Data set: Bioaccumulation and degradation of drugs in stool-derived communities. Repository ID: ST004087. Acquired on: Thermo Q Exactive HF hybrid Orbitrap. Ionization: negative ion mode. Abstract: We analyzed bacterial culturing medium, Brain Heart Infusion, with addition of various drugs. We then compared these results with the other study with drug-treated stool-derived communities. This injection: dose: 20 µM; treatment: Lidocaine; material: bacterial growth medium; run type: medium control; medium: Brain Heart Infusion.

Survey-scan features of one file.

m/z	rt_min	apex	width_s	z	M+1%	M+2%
357.167	0.83	5.3e5	5	-	-	-
425.209	0.83	5.0e5	5	-	-	-
102.019	0.83	3.1e5	5	-	-	-
227.089	0.83	3.1e5	4	-	-	-
303.099	0.83	2.7e5	7	-	-	-
271.167	0.83	2.7e5	4	-	-	-
232.028	0.83	2.5e5	3	-	-	-
80.964	0.83	2.4e5	5	-	-	-
260.078	0.83	1.9e5	6	-	-	-
273.146	0.83	1.9e5	5	-	-	-
179.038	0.83	1.9e5	4	-	-	-
72.775	0.83	1.8e5	2	-	-	-
155.001	0.83	1.7e5	5	-	-	-
172.991	0.83	1.7e5	4	-	-	-
72.774	0.83	1.6e5	4	-	-	-
185.045	0.83	1.4e5	10	-	-	-
219.008	0.83	1.3e5	6	-	-	-
229.119	0.84	1.5e6	5	1	11	-
112.016	0.84	6.9e5	4	-	-	-
389.052	0.84	5.7e5	6	-	-	-
194.045	0.84	5.3e5	6	-	-	-
182.028	0.84	4.2e5	9	-	-	-
173.062	0.84	4.1e5	5	-	-	-
246.991	0.84	3.6e5	3	-	-	-
257.078	0.84	3.2e5	5	-	-	-
247.109	0.84	3.1e5	4	-	-	-
424.225	0.84	2.7e5	2	-	-	-
239.997	0.84	2.1e5	6	-	-	-
230.067	0.84	2.1e5	3	-	-	-
218.997	0.84	2.0e5	4	-	-	-
297.109	0.84	1.7e5	4	-	-	-
228.087	0.84	1.7e5	12	-	-	-
467.082	0.84	1.7e5	3	-	-	-
426.244	0.84	1.6e5	7	-	-	-
444.156	0.84	1.6e5	2	-	-	-
321.110	0.84	1.6e5	5	-	-	-
315.922	0.84	1.5e5	4	-	-	-
391.023	0.84	1.5e5	4	-	-	-
391.184	0.84	1.4e5	5	-	-	-
292.116	0.84	1.4e5	4	-	-	-
